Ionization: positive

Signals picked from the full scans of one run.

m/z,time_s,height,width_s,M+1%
243.887,617,6.6e0,5,-
124.960,617,4.1e0,4,-
130.011,617,4.1e0,3,-
137.976,617,7.1e0,6,-
139.992,618,3.0e1,11,-
115.972,618,1.9e1,10,-
185.995,618,1.3e1,6,-
128.957,619,3.0e1,18,-
155.004,619,3.0e1,6,-
695.418,619,1.5e1,5,-
520.283,619,3.1e1,3,-
101.070,620,1.1e1,8,-
135.121,620,8.1e0,5,-
498.315,620,8.1e0,4,-
141.007,620,1.5e1,5,-
171.997,620,1.0e1,7,-
142.969,621,1.1e1,10,-
147.972,621,6.2e0,4,-
201.015,621,2.8e1,9,-
732.306,621,5.1e0,4,-
143.965,624,1.8e1,6,-
114.982,624,9.1e0,5,-
733.304,624,4.1e0,5,-
186.970,625,3.1e1,7,-
498.321,626,9.1e0,5,-
728.301,626,5.1e0,5,-
241.893,627,1.4e1,5,-
368.659,627,1.2e1,4,-
515.339,627,1.2e1,4,-
158.009,627,7.5e0,6,-
367.663,627,1.5e1,6,-
360.324,627,9.1e0,4,-
146.988,627,5.1e0,4,-
471.076,627,4.1e0,2,-
102.134,627,4.1e0,8,-
139.996,628,3.7e1,6,-
367.156,628,3.3e1,3,-
569.279,628,1.3e1,5,-
335.270,628,3.8e1,6,-
732.296,628,1.5e1,7,-
159.982,628,8.1e0,7,-
366.654,629,6.1e0,4,-
107.077,629,5.1e0,7,-
497.325,630,3.6e1,7,-
112.521,630,1.4e1,9,-
140.954,630,4.3e0,3,-
367.160,631,3.8e1,5,-
731.316,631,3.5e1,6,-
115.972,631,1.7e1,3,-
336.266,631,1.4e1,6,-
165.995,631,7.1e0,6,-
286.629,631,5.1e0,7,-
229.157,631,5.0e0,5,-
370.178,631,4.1e0,2,-
700.389,631,2.0e1,5,-
366.156,631,1.7e1,7,-
117.969,632,1.1e1,5,-
100.015,632,7.1e0,4,-
102.017,632,4.1e0,7,-
471.106,632,4.1e0,2,-
201.017,632,2.2e1,8,-
172.005,632,9.1e0,6,-
572.255,632,7.1e0,3,-
881.226,632,4.1e0,2,-
101.505,632,4.1e0,6,-
139.996,634,2.9e1,4,-
102.096,634,1.9e1,15,-
452.255,634,1.3e1,4,-
309.211,634,5.1e0,5,-
336.273,635,9.9e0,6,-
137.999,635,6.9e0,4,-
492.283,635,2.1e1,8,-
182.988,636,2.9e1,8,-
515.330,636,6.1e0,4,-
262.225,636,4.1e0,5,-
335.259,636,2.3e1,6,-
577.301,636,5.1e0,3,-
100.512,637,2.9e1,20,-
143.966,637,1.8e1,4,-
141.006,637,1.0e1,5,-
101.073,637,8.1e0,6,-
101.009,637,5.1e0,5,-
112.967,637,9.5e0,6,-
125.966,638,6.1e0,4,-
241.893,638,1.7e1,5,-
668.347,638,4.1e0,3,-
159.973,639,1.0e1,14,-
110.524,639,6.1e0,5,-
142.968,639,1.1e1,5,-
101.512,640,4.1e0,7,-
110.021,640,3.2e1,3,-
695.381,640,7.1e0,6,-
101.017,641,7.1e0,5,-
111.524,641,2.3e1,20,-
335.268,641,2.1e1,4,-
149.953,641,5.1e0,6,-
732.309,642,8.1e0,4,-
117.971,642,6.1e0,5,-
115.966,643,2.1e1,4,-
146.984,643,6.1e0,4,-
354.287,643,2.3e1,9,-
113.022,643,1.5e1,3,-
182.991,644,3.9e1,16,-
699.365,644,2.9e1,3,-
102.097,644,2.0e1,4,-
130.970,644,2.0e1,6,-
241.890,644,2.0e1,3,-
100.015,644,1.3e1,6,-
185.997,644,1.3e1,3,-
730.304,644,3.2e1,11,-
111.527,644,2.4e1,6,-
367.154,644,2.0e1,6,-
182.196,644,6.1e0,7,-
367.163,645,2.0e1,5,-
140.998,645,1.7e1,5,-
355.291,645,6.1e0,3,-
114.017,645,5.1e0,4,-
126.959,645,5.1e0,5,-
699.376,646,2.9e1,5,-
112.525,646,1.3e1,8,-
144.990,646,6.2e0,4,-
569.232,646,5.1e0,3,-
520.339,647,1.4e1,5,-
181.006,647,5.1e0,5,-
155.001,648,2.9e1,7,-
112.964,648,1.1e1,5,-
143.970,649,2.2e1,5,-
115.971,649,2.1e1,7,-
577.290,649,1.6e1,9,-
243.898,649,8.1e0,6,-
100.023,649,5.1e0,4,-
113.020,649,2.1e1,4,-
107.074,650,7.1e0,4,-
184.992,650,3.2e1,10,-
130.973,650,2.1e1,8,-
201.014,650,2.0e1,6,-
282.918,650,9.1e0,3,-
102.129,650,6.5e0,4,-
243.893,651,1.1e1,4,-
111.524,651,2.1e1,9,-
477.286,653,2.3e1,5,-
111.988,653,1.6e1,6,-
110.524,653,7.1e0,5,-
112.524,654,1.2e1,7,-
102.035,654,5.2e0,6,-
102.095,654,1.3e1,14,-
165.989,654,6.4e0,3,-
201.011,655,1.6e1,3,-
117.963,655,1.0e1,3,-
149.961,655,4.3e0,4,-
334.253,656,2.3e1,3,-
113.020,656,1.4e1,4,-
139.994,657,3.6e1,25,-
527.235,657,1.0e1,2,-
351.173,657,6.1e0,4,-
110.022,657,3.5e1,30,-
155.005,657,2.6e1,4,-
101.509,657,6.4e0,4,-
196.002,657,4.1e0,5,-
505.271,658,2.9e1,4,-
241.889,658,1.8e1,5,-
130.972,658,2.0e1,13,-
102.040,658,5.1e0,3,-
101.075,659,1.1e1,9,-
467.121,659,5.1e0,4,-
201.015,659,1.8e1,7,-
165.993,659,8.1e0,4,-
144.986,660,9.1e0,6,-
469.242,660,8.1e0,3,-
223.998,660,6.1e0,6,-
185.992,660,1.4e1,4,-
153.989,661,6.1e0,6,-
505.266,662,2.6e1,2,-
145.957,662,1.1e1,4,-
114.019,662,5.1e0,4,-
158.970,662,4.3e1,4,-
125.969,662,5.1e0,7,-
128.960,663,2.6e1,3,-
155.001,663,2.2e1,5,-
201.017,663,1.8e1,7,-
113.018,663,1.2e1,4,-
101.971,663,4.1e0,3,-
337.287,664,1.2e1,3,-
110.522,664,9.1e0,7,-
527.252,664,1.3e1,5,-
141.003,665,1.7e1,8,-
313.924,665,4.1e0,8,-
487.261,666,2.1e1,7,-
109.030,666,4.1e0,7,-
479.316,666,3.3e1,5,-
111.525,667,2.3e1,7,-
111.987,667,1.2e1,8,-
137.969,667,7.1e0,5,-
158.966,667,4.1e1,5,-
130.969,667,1.8e1,6,-
596.313,667,1.4e1,5,-
145.961,667,1.3e1,6,-
143.966,668,2.8e1,9,-
101.077,668,1.1e1,6,-
101.511,668,6.1e0,6,-
